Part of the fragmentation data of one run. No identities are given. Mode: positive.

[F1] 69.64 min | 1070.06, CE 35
725.3505 36
731.1821 100
1023.4050 60

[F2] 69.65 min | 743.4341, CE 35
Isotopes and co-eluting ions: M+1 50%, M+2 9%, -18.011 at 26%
332.7880 15
376.0693 22
423.6890 5
519.6555 5
549.5363 2
599.2382 100
668.0369 11
671.3140 5
694.8555 10
706.4081 9
719.0698 8
725.0522 10
726.3002 13
727.4221 9

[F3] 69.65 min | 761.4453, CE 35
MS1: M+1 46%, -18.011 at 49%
596.7857 16
633.6427 56
665.6810 38
730.3919 100

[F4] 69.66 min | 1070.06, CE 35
580.9372 54
885.5315 100

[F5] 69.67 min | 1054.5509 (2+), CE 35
954.8894 3
1777.7203 3
1823.5756 3
1873.0040 7
1875.8490 2
1900.6757 3
1913.7712 3
1921.3253 3
1926.1595 4
1931.6013 12
1932.5920 28
1934.0471 3
1937.0406 8
1938.7365 15
1941.8562 4
1951.0768 74
1960.9799 31
1970.8357 7
1976.4183 2
1979.5829 10
1981.1619 3
1982.2839 12
1986.2917 3
1987.5461 4
1989.2839 100
1991.1969 17
1992.3748 86
1993.3909 3

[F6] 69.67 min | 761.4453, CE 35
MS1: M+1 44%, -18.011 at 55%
243.0777 18
405.3893 77
603.7522 100
607.2104 31
730.9711 24
746.7552 42

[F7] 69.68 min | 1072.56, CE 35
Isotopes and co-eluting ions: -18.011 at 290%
581.1729 20
767.6264 59
901.6555 14
973.1722 100
1047.8318 40
1053.9922 18

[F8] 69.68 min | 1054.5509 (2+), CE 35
748.1423 3
1843.0758 5
1856.8694 5
1885.7477 7
1896.4022 2
1918.5925 14
1920.7389 6
1940.7535 4
1945.1781 14
1966.0168 3
1967.5360 27
1969.2937 12
1971.6049 8
1977.7732 6
1979.7035 26
1987.6312 15
1988.4485 2
1990.9454 8
1992.3723 21
1994.1354 30
1996.8313 100
1997.5367 5

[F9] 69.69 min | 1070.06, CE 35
320.9996 46
410.0521 12
494.5942 46
758.6749 46
955.3319 72
994.1096 45
1025.0144 100
1042.8385 30

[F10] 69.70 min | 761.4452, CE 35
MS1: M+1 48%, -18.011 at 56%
326.1182 29
378.1572 10
424.4309 90
429.2136 9
440.2945 32
630.8724 100
658.6572 57
664.4964 22
698.2389 16
704.7158 6
727.1718 35
730.1210 35
731.0525 97
732.4551 7
743.1630 37
744.0934 30

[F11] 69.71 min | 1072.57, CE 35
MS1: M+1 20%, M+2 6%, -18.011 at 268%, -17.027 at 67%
356.3911 100
398.3610 8
441.0002 49
610.2179 79
888.0344 34
905.7153 9
910.5460 38
1054.6674 21

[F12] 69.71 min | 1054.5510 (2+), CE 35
567.0156 5
1663.3538 7
1845.0183 15
1878.6833 37
1879.4877 5
1889.4436 12
1913.8202 4
1919.8834 37
1938.3370 59
1940.1321 4
1949.4436 13
1952.0863 47
1954.4489 100
1957.2372 10
1960.9734 34
1962.7721 21
1966.5809 26
1968.6884 5
1974.3905 45
1980.0111 28
1982.2745 18
1983.4484 8
1989.4452 14
1990.6062 57
1992.9159 54
1993.8939 8
1997.6945 11
1998.4498 49

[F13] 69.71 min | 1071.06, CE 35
357.1088 64
423.7332 73
646.3442 100
652.5460 64

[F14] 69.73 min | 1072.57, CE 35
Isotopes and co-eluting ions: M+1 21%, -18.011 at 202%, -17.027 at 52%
392.4996 46
449.6176 29
747.4083 42
1051.6000 100
1057.9510 72

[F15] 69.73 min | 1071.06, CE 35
405.2990 62
582.6191 86
721.8541 49
730.8702 34
743.1754 78
744.1608 64
990.6478 100
1067.4203 68

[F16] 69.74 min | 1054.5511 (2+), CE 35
581.2310 5
861.8635 3
1042.3251 3
1824.7175 3
1847.4559 6
1859.1505 3
1883.8199 11
1889.3160 37
1898.3435 10
1903.6390 2
1923.5890 9
1925.9421 3
1926.7284 3
1938.2405 6
1939.7419 6
1948.6635 3
1950.7799 8
1951.5260 5
1955.9261 2
1963.5164 4
1966.0509 4
1971.9088 14
1976.4821 51
1984.8381 100
1989.9558 5
1991.4435 3
1996.5131 7
1997.5623 42

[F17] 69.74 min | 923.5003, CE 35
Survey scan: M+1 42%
622.6252 72
681.5602 83
843.0394 52
876.7850 100
905.7740 65

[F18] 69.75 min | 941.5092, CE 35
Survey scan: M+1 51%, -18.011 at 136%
426.1772 16
597.2626 39
614.3976 78
615.3265 51
654.7143 100
675.5460 90
697.5060 10
711.5357 45
719.5421 42
761.6100 15
834.8161 68

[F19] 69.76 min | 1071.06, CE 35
405.3479 62
567.2714 100
582.2904 71
706.1407 20
743.9343 69
752.5669 40
899.6327 75
923.2277 68
989.6093 99
1034.3610 28

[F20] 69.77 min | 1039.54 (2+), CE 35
1886.2449 8
1896.6891 5
1934.3435 15
1939.8834 3
1940.8601 6
1964.1581 9
1971.5629 100
1972.1788 6
1976.5446 13
1986.4481 6
1994.7415 3
1997.1453 18

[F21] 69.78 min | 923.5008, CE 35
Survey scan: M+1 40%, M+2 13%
329.2930 29
459.0385 9
546.1394 17
687.7383 100
721.3628 56
791.3037 55
905.8483 69

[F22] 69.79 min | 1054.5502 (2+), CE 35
1790.5294 5
1799.9661 5
1842.4698 5
1858.2263 3
1874.1193 10
1876.3616 3
1898.1637 3
1924.6727 7
1935.4353 65
1941.6067 35
1952.0309 12
1954.2283 14
1962.4955 39
1966.4618 7
1968.7512 5
1971.7953 27
1972.7386 3
1975.9451 53
1978.1395 4
1980.3173 5
1981.6976 10
1982.8221 100
1989.8014 4
1991.6615 19
1995.1969 7
1996.7288 6
1998.4784 15
1999.7933 62

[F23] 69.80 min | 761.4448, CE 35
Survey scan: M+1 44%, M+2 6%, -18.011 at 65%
469.7719 96
670.0046 100

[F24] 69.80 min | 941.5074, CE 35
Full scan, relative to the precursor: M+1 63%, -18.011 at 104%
464.4474 34
632.7761 55
769.8190 32
847.2141 94
852.8504 46
905.2730 100

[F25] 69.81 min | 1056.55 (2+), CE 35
1921.9729 13
1939.8425 3
1952.6276 5
1953.6082 7
1959.2825 5
1963.8654 3
1969.5247 11
1970.6881 2
1982.7511 46
1985.9562 3
1988.9124 100
1991.0780 14
1994.6296 8
1997.3131 3

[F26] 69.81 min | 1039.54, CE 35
471.4777 100
602.7871 29
623.6365 46
1020.7753 49
1021.6764 62

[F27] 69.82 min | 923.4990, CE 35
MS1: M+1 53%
251.8630 25
637.2338 82
719.7678 35
794.4768 40
863.2123 30
886.4406 100
905.4687 62
906.0826 58

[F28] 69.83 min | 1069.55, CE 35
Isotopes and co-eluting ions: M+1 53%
667.0109 19
959.5992 14
1005.5869 100

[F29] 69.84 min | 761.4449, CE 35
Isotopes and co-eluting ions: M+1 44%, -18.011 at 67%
370.1240 37
620.9896 25
669.1068 49
687.6992 100
697.1123 31
731.5319 49

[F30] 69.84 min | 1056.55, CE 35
598.5353 24
600.6058 7
712.8654 7
714.2882 6
982.2540 10
995.2391 29
1023.8162 8
1038.7764 18
1041.9387 100

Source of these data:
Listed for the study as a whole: food metagenome, blank sample
MS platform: LTQ-FT (Thermo Fisher Scientific)
This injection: food: Pork hum; organism: food metagenome
Data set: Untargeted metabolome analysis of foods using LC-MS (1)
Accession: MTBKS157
